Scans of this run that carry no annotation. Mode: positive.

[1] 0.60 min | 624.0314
331.951 2
393.969 2
455.984 2
475.991 2
477.988 4
540.004 12
558.015 4
622.029 100

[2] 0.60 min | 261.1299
102.052 10
103.062 9
129.104 11
132.959 9
133.108 9
147.120 11
148.062 10
182.025 10
194.923 10
197.125 36
198.864 9
243.149 13
250.872 13
261.128 100

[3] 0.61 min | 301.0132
107.059 11
108.067 27
129.102 7
169.061 6
170.067 6
185.081 66
186.088 100
187.091 13
204.031 20
206.029 12
219.043 12
221.057 57
222.061 10
223.055 26

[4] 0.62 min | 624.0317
393.967 3
455.985 3
475.991 2
477.986 5
540.004 11
558.015 4
622.029 100
624.032 2

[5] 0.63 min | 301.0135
107.059 11
108.067 18
159.077 4
169.060 7
184.070 4
185.081 44
186.088 100
187.090 9
204.031 20
205.033 4
219.041 7
221.056 59
222.061 11
223.054 11

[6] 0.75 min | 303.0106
107.059 8
108.067 28
159.079 4
169.061 6
170.069 4
185.081 52
186.088 100
187.092 16
204.030 9
206.031 5
219.042 7
221.057 42
222.058 7
223.055 18

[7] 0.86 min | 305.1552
108.071 17
127.037 12
129.120 16
143.864 13
145.061 12
162.028 13
163.880 13
164.041 13
175.121 13
191.112 12
191.876 12
224.065 13
301.132 13
305.156 100

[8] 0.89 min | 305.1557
82.041 7
110.069 15
128.985 7
143.995 8
156.118 9
159.079 7
162.134 7
163.881 7
165.069 8
200.866 8
226.155 7
227.110 8
286.139 8
305.155 100

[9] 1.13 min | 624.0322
393.968 4
455.986 3
475.992 3
477.987 4
540.003 12
558.015 4
622.029 100
624.031 2

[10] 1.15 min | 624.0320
393.968 3
413.975 2
455.985 3
475.991 3
477.987 6
540.004 13
558.014 4
622.029 100
624.031 2

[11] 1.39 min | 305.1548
117.070 7
127.859 9
129.883 7
144.081 7
145.097 7
149.943 7
155.078 8
161.872 7
187.777 9
201.875 8
202.881 7
245.901 7
285.175 7
305.155 100

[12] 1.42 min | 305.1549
123.045 8
144.010 7
169.066 7
172.859 10
173.861 7
175.111 7
175.990 7
176.995 10
182.997 9
189.046 8
211.071 7
230.073 8
257.040 8
305.154 100

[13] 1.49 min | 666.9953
106.993 2
186.119 2
291.993 2
331.952 3
414.962 3
477.979 5
490.100 2
540.004 12
558.015 2
602.026 4
621.900 2
622.027 100
623.027 14
624.032 4

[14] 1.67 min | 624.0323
393.969 3
455.985 3
475.991 3
477.987 5
540.005 11
558.013 4
622.029 100

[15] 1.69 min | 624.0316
393.969 3
455.985 2
475.991 3
477.987 4
540.004 11
558.015 4
622.029 100
624.031 2

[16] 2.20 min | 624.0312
393.969 3
455.985 2
475.991 3
477.988 4
540.004 12
558.015 4
622.029 100
624.032 2

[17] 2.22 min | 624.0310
393.969 4
415.971 2
455.985 2
475.991 3
477.987 5
540.005 12
558.015 4
622.029 100
624.031 3

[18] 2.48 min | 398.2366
113.961 18
115.959 100
133.971 19
141.102 19
229.921 16
242.181 12
291.080 13
305.807 13
305.976 22
311.948 13
331.952 21
333.090 13
354.932 20
393.964 18

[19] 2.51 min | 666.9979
266.115 5
330.144 6
393.971 6
455.989 6
477.987 7
492.238 11
503.155 5
540.006 9
558.022 5
602.023 8
622.026 100
622.105 8
623.028 15
624.038 9

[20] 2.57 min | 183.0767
97.967 100
98.971 17
100.934 12
112.987 10
116.979 12
122.915 11
123.898 11
128.061 10
128.939 22
135.972 10
139.049 10
141.958 21
143.952 10
145.014 13

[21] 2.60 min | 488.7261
116.067 21
120.080 100
175.117 29
177.105 18
230.924 15
255.140 28
256.145 18
272.172 26
276.128 16
288.079 17
323.846 15
343.204 39
351.171 15
359.112 19

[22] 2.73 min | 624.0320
331.952 2
393.968 3
455.986 2
475.992 3
477.987 5
540.005 11
558.014 4
622.029 100
624.031 2

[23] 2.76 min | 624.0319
393.969 4
415.969 2
455.986 3
475.992 3
477.988 5
540.004 12
558.016 5
622.029 100
624.033 2

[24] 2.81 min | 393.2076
120.079 5
129.100 5
136.060 13
141.066 3
159.089 3
199.105 3
243.088 3
260.186 4
303.114 3
309.150 6
311.164 3
329.173 4
347.181 4
393.208 100

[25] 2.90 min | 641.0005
110.070 100
127.085 22
129.100 25
155.079 21
185.125 22
195.091 30
212.100 24
253.090 25
327.129 23
429.225 23
595.265 21
602.022 57
603.020 28
639.315 22

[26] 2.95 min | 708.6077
102.051 21
110.071 100
129.102 68
155.080 36
156.074 34
167.088 27
212.101 25
212.135 19
216.135 19
361.161 21
389.192 21
480.251 19
544.263 19
571.303 21

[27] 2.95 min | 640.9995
110.070 100
127.087 31
129.101 35
143.119 34
167.092 27
169.092 28
235.120 31
252.134 27
321.158 29
349.160 30
365.104 24
370.182 37
544.249 27
602.019 56

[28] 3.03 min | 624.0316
393.969 3
413.973 2
455.985 3
475.992 3
477.987 5
540.004 12
558.015 4
622.028 100
624.032 2

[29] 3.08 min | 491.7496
110.069 31
130.049 22
141.066 47
156.075 99
159.078 58
171.110 19
181.106 22
187.070 100
213.086 20
216.096 47
227.113 53
258.105 40
287.135 33
385.208 17

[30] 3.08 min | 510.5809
102.056 40
110.070 92
129.100 29
136.074 100
155.081 50
175.119 31
183.111 24
185.125 24
199.106 23
201.085 34
203.101 27
337.190 35
413.233 26
488.283 28

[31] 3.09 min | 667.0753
110.070 35
127.087 14
129.102 80
157.077 18
173.126 26
175.116 17
187.148 17
244.095 15
285.199 20
373.182 17
600.321 15
601.782 14
622.025 100
623.033 18

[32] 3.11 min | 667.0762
110.070 55
129.101 89
148.063 31
167.093 19
173.129 22
183.115 22
185.132 21
187.142 23
201.119 18
240.138 19
242.180 24
368.119 23
540.008 19
622.029 100

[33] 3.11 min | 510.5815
110.071 91
120.079 43
129.103 61
136.075 100
141.100 30
155.079 37
173.088 26
175.117 45
201.084 47
227.102 26
266.125 25
304.165 31
488.281 33
489.279 25

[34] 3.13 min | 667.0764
110.070 44
129.101 100
130.048 20
130.104 13
148.059 22
173.128 31
187.143 18
201.120 12
242.183 17
253.094 9
258.145 9
343.229 15
368.117 25
622.027 36

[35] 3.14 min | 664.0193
110.069 23
129.101 100
148.059 23
173.126 21
187.143 47
199.106 14
215.140 15
216.094 20
240.133 14
244.089 23
258.096 14
368.117 23
602.816 14
622.029 54

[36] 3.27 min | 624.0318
393.969 3
413.975 2
455.984 3
475.991 3
477.987 5
540.005 12
558.015 5
622.029 100
624.030 2

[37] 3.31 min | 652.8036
129.101 100
130.102 25
147.112 43
167.121 26
213.085 28
226.118 31
244.127 63
258.142 46
344.124 27
387.173 31
415.164 28
516.208 29
544.207 65
652.803 28

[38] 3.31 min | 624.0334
393.969 3
415.970 2
455.984 2
475.991 3
477.986 6
540.004 11
558.013 4
622.029 100
624.030 2

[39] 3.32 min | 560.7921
104.051 30
120.078 77
129.102 50
130.048 61
136.074 58
147.073 54
171.112 48
186.124 37
203.117 100
204.120 31
248.122 54
251.118 57
252.122 30
258.104 33

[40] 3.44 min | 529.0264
110.071 34
127.084 32
129.102 74
136.074 40
157.094 36
159.090 79
170.058 100
173.125 34
185.090 30
199.108 40
227.103 48
272.179 31
279.098 32
423.246 35

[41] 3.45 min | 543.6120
129.101 40
136.077 23
171.111 24
201.123 46
213.086 97
226.154 100
246.181 24
278.109 35
284.122 45
306.138 24
355.161 26
471.326 28
497.222 27
528.284 24

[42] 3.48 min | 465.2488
127.049 22
129.100 63
130.085 18
147.112 28
155.080 21
169.095 22
187.106 100
201.121 22
215.103 50
227.103 22
244.164 96
245.166 20
284.122 47
302.135 21

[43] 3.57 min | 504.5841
102.053 28
104.051 26
110.071 40
129.101 100
136.074 38
147.114 35
171.073 21
171.118 16
219.079 20
233.094 23
245.074 21
247.141 25
310.177 18
424.217 25

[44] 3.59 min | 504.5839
104.052 17
110.069 24
129.101 100
133.085 23
136.074 42
155.078 17
171.074 29
219.078 38
227.064 28
230.149 24
245.076 29
247.074 17
250.118 25
310.176 18

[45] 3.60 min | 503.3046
102.055 54
104.052 32
129.101 100
133.086 25
136.074 47
171.073 35
181.058 29
199.068 43
219.078 53
227.063 22
230.147 42
245.075 27
250.119 28
310.176 26

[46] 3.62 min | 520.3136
110.068 58
129.096 100
133.080 59
136.071 27
159.086 33
165.045 23
177.103 38
183.141 27
189.084 24
213.076 23
227.102 21
269.111 20
456.215 20
501.227 20

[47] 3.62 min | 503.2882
102.050 37
129.097 100
133.081 41
147.106 28
159.084 25
171.068 29
177.106 32
203.095 27
219.070 28
227.059 39
230.141 44
245.064 29
261.078 35
424.202 27

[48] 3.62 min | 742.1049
102.051 16
129.097 100
181.088 14
200.134 13
213.078 21
226.110 26
227.093 15
228.093 13
240.125 21
244.119 49
262.149 15
339.158 13
372.166 13
644.245 13

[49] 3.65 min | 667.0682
129.096 100
143.113 73
144.058 36
171.108 43
185.083 39
187.062 57
189.080 55
217.072 33
227.058 84
227.099 30
240.123 30
258.101 31
316.102 55
622.001 48

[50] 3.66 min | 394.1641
104.050 12
110.066 19
120.076 14
129.097 18
132.042 7
143.111 7
153.095 100
154.096 9
199.096 10
201.098 63
213.079 8
297.115 13
311.149 8
327.155 8

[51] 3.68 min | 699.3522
129.066 23
129.102 100
183.172 23
213.083 22
226.119 41
227.066 33
231.095 24
240.132 36
243.096 22
286.102 22
288.115 23
316.117 44
409.215 22
697.299 50

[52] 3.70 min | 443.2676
129.102 100
130.088 30
140.069 56
143.117 48
147.112 23
171.111 34
173.126 60
184.106 34
194.089 35
228.134 26
262.138 49
299.208 25
382.208 24
432.243 22

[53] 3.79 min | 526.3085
110.070 17
120.080 19
126.053 14
129.101 45
136.073 29
141.101 14
159.074 24
167.116 14
183.147 18
187.106 100
188.107 16
201.123 21
239.115 16
339.234 16

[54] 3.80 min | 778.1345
129.101 27
143.116 30
187.070 24
189.087 22
201.084 21
227.065 85
244.092 46
245.076 43
258.107 34
288.118 33
316.112 100
317.116 21
387.150 50
388.150 22

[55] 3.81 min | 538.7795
102.054 19
129.102 100
130.102 12
147.112 16
155.081 18
185.091 12
209.091 19
213.087 24
215.141 14
216.132 18
226.118 25
240.133 16
244.131 12
258.140 12

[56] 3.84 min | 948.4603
129.101 8
133.059 7
187.071 9
227.064 36
245.075 22
258.106 6
288.117 24
301.150 21
316.113 100
317.116 16
387.149 64
388.151 13
486.217 10
502.170 6

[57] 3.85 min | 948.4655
169.096 9
187.069 9
227.065 40
245.076 36
258.106 9
288.118 22
301.150 12
316.112 100
317.113 18
387.149 57
388.151 16
486.216 10
700.333 7
814.376 7

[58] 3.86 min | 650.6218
129.102 70
143.117 70
155.082 50
169.094 27
171.114 64
186.121 34
215.135 33
217.077 24
217.131 24
226.117 73
227.139 29
244.164 100
270.177 26
283.142 26

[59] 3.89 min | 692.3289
129.100 100
136.077 48
143.081 38
155.080 44
173.131 33
186.119 33
187.143 34
199.102 37
213.084 32
226.154 45
227.061 32
237.140 32
299.173 42
622.031 38

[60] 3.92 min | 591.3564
110.068 46
129.101 55
131.069 27
133.085 100
134.092 24
155.079 32
155.108 23
159.077 30
177.108 24
183.148 32
201.122 27
213.085 24
313.200 30
337.182 23

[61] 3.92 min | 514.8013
120.079 94
127.083 40
129.102 93
130.084 42
157.094 82
158.091 48
171.110 46
183.146 57
185.091 100
203.117 64
213.083 74
233.161 46
240.132 55
257.190 39

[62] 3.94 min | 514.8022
120.079 73
129.101 100
157.097 47
183.148 62
185.091 48
186.124 52
203.118 44
211.143 56
212.098 29
233.162 30
251.121 52
258.141 35
376.217 26
473.270 54

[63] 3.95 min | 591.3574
102.057 16
110.072 23
129.101 91
133.084 100
177.109 81
197.127 17
199.107 17
201.122 19
213.086 16
218.147 17
221.134 15
226.118 35
244.128 29
346.246 18

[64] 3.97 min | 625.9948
110.070 6
120.081 7
129.099 8
280.137 12
394.970 5
476.996 5
477.987 6
478.986 6
540.005 12
541.007 17
559.026 5
622.028 28
623.030 100
624.032 47

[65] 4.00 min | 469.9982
110.071 100
120.079 78
129.102 48
141.068 46
147.074 40
167.077 41
169.095 36
173.128 43
210.104 32
226.153 55
237.136 45
280.140 64
325.180 31
373.215 32

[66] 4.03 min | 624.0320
331.952 2
393.969 4
413.974 2
455.986 3
475.993 3
477.988 5
540.005 13
558.015 4
622.028 100
624.033 2

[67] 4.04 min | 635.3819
102.054 27
110.069 29
120.078 29
129.101 59
131.069 23
133.085 100
136.075 33
155.119 26
177.109 45
181.099 34
223.105 23
226.151 29
270.138 26
400.183 24

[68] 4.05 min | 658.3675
110.069 5
115.084 4
129.102 9
159.092 6
201.124 3
212.098 3
214.150 3
229.115 5
235.121 3
258.106 3
296.143 3
411.223 3
445.176 3
658.369 100

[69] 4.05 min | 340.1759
120.077 77
129.100 100
133.086 88
133.106 50
136.067 53
145.052 51
145.081 56
147.113 78
164.051 60
177.114 58
211.044 67
227.881 52
251.079 76
340.172 52

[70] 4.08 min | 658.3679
104.055 3
110.070 2
129.102 5
187.143 2
213.088 2
215.100 3
215.136 3
226.153 3
244.169 3
312.188 3
430.275 2
539.181 2
567.266 2
658.368 100

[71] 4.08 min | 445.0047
110.070 88
120.078 47
127.086 44
129.101 100
143.080 60
147.112 45
155.082 39
185.089 55
187.107 47
191.083 59
201.119 43
213.085 80
226.151 62
251.151 30

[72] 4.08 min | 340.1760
110.069 100
112.974 74
129.100 48
130.064 51
145.045 60
174.067 59
181.026 50
184.998 51
211.051 53
221.093 49
277.091 53
285.800 64
299.073 49
338.174 57

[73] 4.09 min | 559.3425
129.101 35
136.075 33
143.116 39
171.110 74
173.127 77
201.120 33
228.133 63
245.183 24
269.157 48
287.168 40
297.152 100
315.167 57
382.237 26
400.255 49

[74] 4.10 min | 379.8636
103.054 36
110.021 20
120.079 100
129.100 97
130.084 59
155.117 21
167.082 32
200.139 33
201.065 23
209.098 26
225.105 26
227.106 26
237.119 21
259.145 21

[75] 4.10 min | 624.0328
331.951 2
393.968 3
413.973 2
415.970 2
455.986 3
475.992 3
477.988 4
540.003 13
558.016 4
622.029 100

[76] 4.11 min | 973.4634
147.077 18
169.098 14
315.164 100
316.167 19
370.156 15
446.195 27
528.263 28
546.220 17
547.224 14
622.025 17
659.306 21
660.297 13
847.315 16
973.460 16

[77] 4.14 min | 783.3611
110.068 13
129.101 100
136.077 14
155.080 12
209.089 22
213.084 18
226.117 49
244.128 55
262.138 30
284.123 12
357.174 17
567.274 18
669.830 17
783.364 44

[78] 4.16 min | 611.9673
110.070 31
120.080 16
129.101 14
136.074 14
147.112 9
166.058 11
192.099 9
207.121 14
235.117 25
237.121 100
238.124 10
265.116 20
285.131 8
497.214 7

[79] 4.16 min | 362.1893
110.070 36
120.052 23
129.101 23
133.085 42
149.024 19
177.112 26
201.125 33
207.048 49
278.092 20
337.674 21
347.165 21
359.681 70
360.183 28
362.187 100

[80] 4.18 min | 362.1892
110.067 40
129.104 33
130.066 26
133.082 37
161.061 27
189.043 60
201.118 48
233.072 39
251.153 25
319.185 26
337.661 43
338.169 38
359.176 28
359.678 100

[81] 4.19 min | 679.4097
110.071 41
120.080 31
129.102 66
133.084 100
155.082 35
177.110 44
201.120 33
237.120 36
257.125 37
259.095 30
260.087 34
283.173 39
398.239 41
402.155 29

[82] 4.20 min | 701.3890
102.055 12
110.070 15
129.103 13
136.073 7
157.066 7
169.132 6
195.109 7
213.088 8
215.134 6
217.079 8
310.137 7
359.202 8
468.263 6
701.391 100

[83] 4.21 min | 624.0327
393.969 3
413.976 2
415.969 2
455.986 3
475.992 3
477.988 5
540.005 13
558.015 5
622.029 100
624.032 2

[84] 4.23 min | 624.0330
331.952 3
393.970 3
413.975 2
415.970 2
455.986 2
475.991 3
477.987 5
540.005 13
558.015 4
622.029 100
624.031 3

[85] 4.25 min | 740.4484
120.077 11
129.099 20
133.082 100
175.091 20
177.108 56
178.111 11
221.132 20
234.100 8
265.159 15
309.183 11
353.206 9
723.419 32
724.421 13
740.451 30

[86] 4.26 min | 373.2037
102.969 24
103.050 22
125.986 22
131.065 22
133.084 100
177.110 62
192.085 21
265.155 26
267.091 22
276.982 22
287.142 23
301.155 22
331.167 25
331.949 25

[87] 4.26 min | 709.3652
120.078 40
129.098 71
130.047 33
147.071 62
157.093 98
185.086 100
199.104 62
248.118 53
280.156 32
298.167 86
345.170 50
417.241 40
445.236 34
459.208 32

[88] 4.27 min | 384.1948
133.084 27
163.024 10
177.107 15
178.114 11
218.097 7
233.063 16
250.116 7
259.111 11
263.077 11
313.199 11
322.116 8
381.686 13
382.197 16
384.194 100

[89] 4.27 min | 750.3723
120.076 19
129.098 18
130.047 17
136.072 12
147.072 18
186.117 12
217.132 27
245.125 14
248.119 11
258.097 13
345.169 16
746.406 57
747.407 100
748.411 13

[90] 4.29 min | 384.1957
110.066 14
133.082 15
145.010 13
178.116 23
183.144 14
205.126 13
227.052 21
245.064 20
313.200 18
331.161 12
359.682 14
381.688 22
382.195 16
384.192 100

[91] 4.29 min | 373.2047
102.062 25
111.068 42
120.075 24
128.996 27
133.082 88
134.087 39
144.073 40
161.060 25
177.107 100
201.116 25
212.906 26
217.027 25
217.103 58
308.979 24

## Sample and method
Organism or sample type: Homo sapiens
Acquired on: maXis
Run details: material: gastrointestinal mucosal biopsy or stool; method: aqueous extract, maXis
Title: Human dataset
Repository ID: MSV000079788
